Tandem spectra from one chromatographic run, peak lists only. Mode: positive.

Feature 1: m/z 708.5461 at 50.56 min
strong (>30%): 183.9875 184.9951
medium (5-30%): 185.9933
weak (<5%): 690.5184 691.4163

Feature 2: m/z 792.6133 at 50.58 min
strong (>30%): 733.5219
medium (5-30%): 184.0445 607.7106 609.5883 612.6561 630.5797 651.6914 694.6290 774.4827
weak (<5%): 263.2516 606.7058 734.5724 754.6698 775.4772

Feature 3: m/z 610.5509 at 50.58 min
strong (>30%): 355.0694
medium (5-30%): 149.0446 221.0836 239.0948 281.0506 283.2638 285.0092 299.0607 400.9842 415.0357
weak (<5%): 262.2542 489.0540

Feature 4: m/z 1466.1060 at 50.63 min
strong (>30%): 732.5874 733.5822
medium (5-30%): 734.5698 746.5870 747.5946 915.6830 916.6376
weak (<5%): 748.7540 1406.0529

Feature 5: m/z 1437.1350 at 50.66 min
strong (>30%): 705.6183 732.5673 915.6407
medium (5-30%): 704.6277 733.5745 746.5752 916.7795
weak (<5%): 703.6493 888.6538 917.7465

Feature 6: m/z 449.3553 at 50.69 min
strong (>30%): 406.2208 439.9536
medium (5-30%): 107.1064 167.9560 205.1866 239.1222 269.2206 290.2522 297.1521 344.9031 346.7696 365.0422 407.2855 417.2462 430.8984 431.6912 432.4112

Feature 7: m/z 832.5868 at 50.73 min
strong (>30%): 184.0152
medium (5-30%): 221.9738 564.3400 731.6875 745.5054 773.6008
weak (<5%): 611.6206 633.5843 649.6349 769.6047 772.5815 814.5399

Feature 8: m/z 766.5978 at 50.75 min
strong (>30%): 183.9628 625.5896 668.4952
medium (5-30%): 624.7557 707.4739 749.6334
weak (<5%): 583.4971

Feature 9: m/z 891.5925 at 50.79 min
strong (>30%): 631.6091 793.7397 804.7480 833.7002 873.5601
medium (5-30%): 205.1467 299.2216 523.4325 530.5298 558.6871 566.0950 571.5121 607.2753 613.1892 653.5254 670.6937 686.6082 695.8456 701.4221 727.9767 729.6595 743.4043 755.7131 764.5548 797.5981 806.5841 815.6852 824.9933 828.5392 829.6206 830.5591 831.7249 836.1735 848.8732 855.8123 876.2909

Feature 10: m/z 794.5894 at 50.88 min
strong (>30%): 611.4143
medium (5-30%): 735.4869
weak (<5%): 612.4059 736.4805

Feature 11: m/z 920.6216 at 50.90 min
strong (>30%): 294.2090 780.7493 836.2512 860.6687 861.7402 902.6614 903.5956
medium (5-30%): 286.9760 537.7562 564.2539 589.4725 602.8506 624.7020 643.4894 661.7892 664.0667 671.9354 708.9808 716.6005 735.7411 737.7272 756.6793 758.4491 760.5544 764.9126 768.4352 795.6764 801.1841 818.6392 858.1027 859.2135 862.7753 864.4767 868.7726 889.6344 901.7875

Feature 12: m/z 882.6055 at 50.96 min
strong (>30%): 184.0473 305.9080 600.3512 626.5226 795.5170 822.6115 823.6989 840.0997 864.5635
medium (5-30%): 433.5319 477.7136 505.6543 508.4756 510.5681 566.9301 568.3724 572.8784 575.6914 595.6427 602.3329 615.9211 628.3485 654.3960 667.2633 676.7643 699.6759 722.4620 761.5879 782.7292 788.4619 797.8336 802.3694 810.6838 819.6888 821.8448 846.7311

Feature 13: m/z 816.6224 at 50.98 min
strong (>30%): 184.0428 633.6169 718.7217 757.4387 758.2069 760.6610
medium (5-30%): 211.0189 319.0809 321.3761 322.3950 339.3907 444.3776 458.2782 459.2543 460.3072 486.3121 504.5175 511.3567 518.1849 524.3862 532.4827 533.3262 551.0884 560.4359 562.4393 565.1074 588.4352 667.3699 756.6699 773.2209 774.9995 786.2034 788.5621 798.0605 798.8546 799.7574

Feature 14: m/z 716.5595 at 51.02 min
strong (>30%): 184.0090
weak (<5%): 503.5137 698.6583

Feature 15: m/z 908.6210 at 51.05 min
strong (>30%): 388.0602 425.3768 429.1861 521.2855 605.6660 649.7269 652.4667 654.4128 823.2570 848.5222 849.6497 850.3866 871.3911 890.0874 891.7072
medium (5-30%): 250.9601 285.0981 287.1354 376.1886 389.1289 464.4517 540.2847 549.4315 560.8413 622.8052 636.4734 768.6921 780.5399 787.4042 806.8137 810.7510 872.8754 873.9083 877.5175 890.9064 900.2244

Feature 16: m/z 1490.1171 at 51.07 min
strong (>30%): 732.5895 758.5908
medium (5-30%): 746.5977 772.5942 915.6394 941.6697 1431.1567
weak (<5%): 733.6282

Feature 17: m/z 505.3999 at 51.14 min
strong (>30%): 487.5814
medium (5-30%): 145.0840 233.1664 337.0377 355.3567 357.1474 385.1037 411.1630 427.3559 428.5033 433.3095 442.3198 445.5143 446.2597 447.2960 459.8049 460.4514 472.4496 488.3172 489.4103
weak (<5%): 238.0565 307.1627

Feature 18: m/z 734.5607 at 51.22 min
strong (>30%): 183.9874
medium (5-30%): 184.9814 186.0015
weak (<5%): 482.3933

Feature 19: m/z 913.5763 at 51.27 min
strong (>30%): 282.9973 631.6409 653.6361
medium (5-30%): 671.5967
weak (<5%): 629.4126

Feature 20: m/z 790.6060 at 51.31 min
strong (>30%): 649.6267
medium (5-30%): 184.1204 692.4952 731.5304
weak (<5%): 589.5591 605.7231 730.4607

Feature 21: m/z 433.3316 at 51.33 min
strong (>30%): 98.9843 210.9499
medium (5-30%): 208.9530 320.9189
weak (<5%): 149.0232 212.9463 322.9157

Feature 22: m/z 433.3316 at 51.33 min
strong (>30%): 320.9160 322.9661
medium (5-30%): 210.8763 274.1896 289.2104 305.1842 324.0219 343.3328 343.9718 344.9727 362.1989 373.3924 377.1880 388.3050 389.7687 391.3957 415.4141
weak (<5%): 149.1370 275.2527

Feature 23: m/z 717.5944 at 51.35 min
strong (>30%): 184.0313
medium (5-30%): 699.9701 700.6908 701.7247
weak (<5%): 166.1939 307.0601 408.2804 434.4682 463.4589 549.8510 620.1520 641.7910

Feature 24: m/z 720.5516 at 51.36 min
strong (>30%): 184.0240
medium (5-30%): 597.5620
weak (<5%): 464.3076 702.5138

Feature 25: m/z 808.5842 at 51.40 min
strong (>30%): 184.1319 625.6454 749.5802
medium (5-30%): 389.2863 411.1640 413.1887 465.3778 525.2537 526.1311 612.2888 628.4831 631.0242 633.1267 685.5171 711.0427 724.8806 748.6620 781.3573 790.7261
weak (<5%): 222.1172 543.0352 551.8721 552.4783 607.2396 689.6687 750.3004

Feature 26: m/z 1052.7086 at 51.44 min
strong (>30%): 478.2551 709.6302 780.7109 952.6370
medium (5-30%): 313.1086 375.0024 481.5034 512.3093 521.4249 597.3881 603.7784 721.7202 735.7114 741.5447 754.6179 768.7941 770.6036 796.3776 802.6329 804.6359 822.7218 824.7976 833.4314 883.2633 891.7620 899.8917 902.7003 948.6582 988.6731 992.7953 993.5731 1008.6351 1020.6754 1025.8250 1034.9457 1036.7155

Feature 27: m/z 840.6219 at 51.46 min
strong (>30%): 755.5935
medium (5-30%): 184.0450 305.9718 476.3344 558.0044 584.3132 655.5748 657.4711 668.6420 742.5538 780.5543 781.5692 822.5446 823.4492 831.7001
weak (<5%): 495.5184 627.5698 696.4445 713.4885 740.6539 765.4613 766.5066 804.5272 805.6249

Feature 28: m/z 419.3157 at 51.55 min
strong (>30%): 203.0180 307.2021 369.3394 373.4501 401.3796 402.3223 403.2887
medium (5-30%): 263.2521 360.8697

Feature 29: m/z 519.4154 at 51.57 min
strong (>30%): 200.0056 311.3394 347.3369 417.2706 447.0675 502.1026 517.0475
medium (5-30%): 504.2039

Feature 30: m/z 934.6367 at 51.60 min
strong (>30%): 286.9901 874.6790 875.9023 916.6011
medium (5-30%): 283.3083 288.0080 403.2024 407.3756 526.2964 596.5613 598.5050 603.6835 627.5596 647.4010 651.3178 652.4303 692.4329 735.4569 762.8224 773.9103 778.0624 780.5704 792.9009 805.9010 807.9113 815.2590 816.7426 832.6427 850.3960 876.7346 879.7268 897.9261 899.6714 915.7020 917.5013 925.3217

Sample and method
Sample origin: Homo sapiens
Mass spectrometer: LTQ Orbitrap Velos
Study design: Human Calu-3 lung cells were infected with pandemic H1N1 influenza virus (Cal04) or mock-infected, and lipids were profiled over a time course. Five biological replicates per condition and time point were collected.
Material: cultured lung cells, lipid extract
Treatment: mock infection
Time: 0 h
Extract: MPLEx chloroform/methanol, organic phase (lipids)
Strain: Calu-3
Method: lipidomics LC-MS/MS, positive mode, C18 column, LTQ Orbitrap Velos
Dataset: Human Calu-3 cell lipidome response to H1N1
